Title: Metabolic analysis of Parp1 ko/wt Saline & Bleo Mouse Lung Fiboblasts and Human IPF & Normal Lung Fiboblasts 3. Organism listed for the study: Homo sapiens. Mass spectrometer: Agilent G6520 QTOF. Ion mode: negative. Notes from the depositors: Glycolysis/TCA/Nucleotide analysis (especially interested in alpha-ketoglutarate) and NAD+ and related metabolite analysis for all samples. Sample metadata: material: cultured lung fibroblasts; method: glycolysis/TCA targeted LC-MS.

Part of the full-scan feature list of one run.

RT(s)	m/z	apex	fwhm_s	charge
1254	129.091	6.2e2	72	-
1255	235.179	7.1e2	65	-
1255	281.248	6.9e2	20	-
1255	219.847	5.5e2	15	-
1256	259.921	6.9e2	18	-
1257	372.966	5.4e2	24	-
1258	332.911	7.9e2	16	-
1258	314.903	7.3e2	68	-
1258	411.074	4.9e2	16	-
1259	208.069	8.3e2	50	-
1259	488.281	6.0e2	30	-
1259	212.928	5.8e2	40	-
1259	192.957	4.9e2	18	-
1260	135.894	8.3e2	32	-
1260	299.007	6.5e2	16	-
1260	345.087	5.6e2	9	-
1260	882.020	5.3e2	16	-
1260	287.907	5.1e2	12	-
1260	693.970	5.0e2	34	-
1260	331.922	4.9e2	9	-
1261	857.967	1.0e3	6	-
1262	248.041	7.3e2	15	-
1263	345.082	8.1e2	9	-
1263	197.807	7.0e2	41	-
1264	339.025	7.8e2	13	-
1264	162.836	6.0e2	25	-
1264	939.996	5.1e2	41	-
1265	364.885	8.4e2	17	-
1266	958.241	6.0e2	7	-
1267	156.943	6.1e2	9	-
1268	276.927	6.3e2	18	-
1268	211.931	5.0e2	21	-
1269	294.992	9.3e2	63	-
1270	272.880	7.7e2	19	-
1270	259.021	7.4e2	22	-
1270	470.256	5.8e2	25	-
1271	470.252	7.3e2	30	-
1271	335.900	4.9e2	23	-
1272	171.102	1.0e3	21	-
1272	325.017	9.9e2	33	-
1272	314.908	8.1e2	9	-
1272	503.276	6.9e2	69	-
1272	219.844	6.2e2	60	-
1273	299.002	8.2e2	26	-
1273	250.980	6.1e2	13	-
1273	160.842	5.2e2	40	-
1274	121.031	7.2e2	59	-
1274	116.971	5.5e2	15	-
1274	272.885	5.5e2	9	-
1275	111.008	5.8e2	16	-
1276	501.259	5.1e2	15	-
1277	274.051	7.7e2	32	-
1277	192.023	5.7e2	21	-
1277	635.356	5.4e2	71	-
1277	192.959	5.1e2	21	-
1277	162.840	5.0e2	10	-
1278	270.938	6.5e2	40	-
1278	195.033	5.7e2	13	-
1280	372.970	6.6e2	22	-
1281	306.075	1.0e3	63	-
1281	444.238	5.6e2	19	-
1283	513.295	4.9e2	41	-
1284	241.217	1.0e3	31	-
1284	171.135	6.4e2	26	-
1285	331.916	5.8e2	58	-
1285	195.812	5.7e2	6	-
1285	709.941	5.2e2	19	-
1286	192.024	5.5e2	11	-
1287	227.198	8.3e2	7	-
1287	259.024	4.9e2	7	-
1288	227.201	7.5e2	39	-
1289	255.820	1.0e3	5	-
1289	489.276	7.0e2	22	-
1289	116.927	6.8e2	46	-
1289	211.932	4.9e2	11	-
1290	423.091	5.6e2	16	-
1290	1010.028	5.3e2	16	-
1291	310.900	8.8e2	31	-
1291	160.842	5.1e2	15	-
1291	332.920	4.9e2	11	-
1292	257.923	8.1e2	42	-
1292	248.042	8.1e2	10	-
1292	270.935	5.8e2	7	-
1292	411.071	5.5e2	15	-
1293	263.054	8.8e2	17	-
1293	581.957	6.5e2	126	-
1293	339.031	5.2e2	9	-
1293	728.996	5.2e2	40	-
1294	470.252	8.9e2	31	-
1295	306.077	7.5e2	8	-
1295	281.248	5.9e2	29	-
1296	135.893	6.8e2	24	-
1296	345.087	5.5e2	14	-
1296	173.076	5.4e2	24	-
1297	211.928	4.9e2	13	-
1299	241.213	8.4e2	8	-
1299	263.049	8.4e2	10	-
1299	129.090	6.1e2	9	-
1299	1010.016	6.1e2	23	-
1299	978.974	5.3e2	87	-
1300	223.020	4.9e2	15	-
1301	116.928	7.8e2	23	-
1301	248.044	7.4e2	22	-
1301	276.932	5.6e2	35	-
1301	176.897	5.6e2	7	-
1302	856.968	8.6e2	10	-
1303	171.101	7.7e2	65	-
1305	332.914	9.7e2	96	-
1305	116.970	7.9e2	11	-
1305	219.846	6.4e2	39	-
1305	259.919	5.7e2	29	-
1307	958.232	6.2e2	8	-
1307	1010.026	5.0e2	17	-
1308	262.060	5.3e2	9	-
1308	176.894	5.1e2	13	-
1309	209.065	5.9e2	20	-
1309	130.084	5.3e2	7	-
1309	219.842	5.2e2	7	-
1310	983.984	6.8e2	7	-
1310	345.088	5.1e2	6	-
1312	313.904	5.0e2	8	-
1313	364.888	8.3e2	36	-
1313	196.903	5.4e2	33	-
1313	214.913	5.2e2	45	-
1314	160.841	6.2e2	36	-
1314	116.972	5.7e2	4	-
1316	208.070	8.4e2	28	-
1317	121.031	5.1e2	14	-
1318	192.067	4.9e2	18	-
1318	366.887	4.9e2	10	-
1319	284.267	7.9e2	49	-
1319	276.929	7.0e2	12	-
1319	287.909	6.8e2	57	-
1319	311.908	6.0e2	75	-
1319	270.939	5.6e2	6	-
1319	503.272	5.0e2	29	-
1320	255.821	8.5e2	67	-
1320	192.955	6.0e2	25	-
1320	488.283	5.5e2	26	-
1321	364.886	7.6e2	5	-
1321	195.810	5.7e2	46	-
1321	313.907	5.1e2	6	-
1322	314.907	7.5e2	32	-
1322	489.282	6.3e2	6	-
1322	281.245	6.1e2	9	-
1324	250.977	5.8e2	6	-
1327	310.901	9.4e2	44	-
1327	325.015	9.2e2	45	-
1327	856.979	9.0e2	94	-
1327	345.085	5.4e2	16	-
1328	248.041	8.7e2	24	-
1328	364.887	8.6e2	25	-
1328	372.967	6.3e2	30	-
1328	260.920	5.9e2	9	-
1329	263.051	9.0e2	23	-
1329	274.049	6.0e2	12	-
1329	909.053	5.8e2	106	-
1329	176.895	5.4e2	8	-
1330	195.907	6.4e2	9	-
1331	257.922	7.4e2	22	-
1331	709.946	5.4e2	8	-
1332	281.248	5.7e2	22	-
1332	162.837	5.6e2	50	-
1333	143.107	1.1e3	53	-
1333	196.902	5.8e2	14	-
1334	248.046	6.5e2	9	-
1335	299.002	8.2e2	29	-
1335	259.024	6.4e2	8	-
1336	259.020	8.7e2	12	-
1336	171.134	7.7e2	5	-
1336	270.940	5.6e2	5	-
1337	1008.000	6.6e2	75	-
1338	177.038	6.2e2	30	-
1339	193.055	1.0e3	9	-
1339	209.064	6.9e2	10	-
1339	331.914	6.5e2	22	-
1339	195.032	6.5e2	43	-
1339	313.911	5.8e2	18	-
1341	263.055	7.7e2	12	-
1341	219.845	5.6e2	31	-
1341	276.929	5.2e2	10	-
1342	186.973	5.6e2	36	-
1343	248.043	8.8e2	48	-
1343	299.005	6.8e2	20	-
1343	982.453	5.5e2	9	-
1344	314.903	7.2e2	6	-
1344	135.893	6.1e2	32	-
1344	339.028	5.1e2	11	-
1345	257.924	8.4e2	21	-
1345	270.938	6.0e2	12	-
1345	195.032	5.5e2	11	-
1346	325.016	9.0e2	39	-
1346	116.970	7.9e2	23	-
1346	313.905	5.4e2	9	-
1348	294.989	6.7e2	8	-
1348	259.020	5.7e2	5	-
1350	171.135	9.0e2	16	-
1350	274.051	7.2e2	26	-
1350	294.994	5.7e2	26	-
1350	121.035	5.2e2	5	-
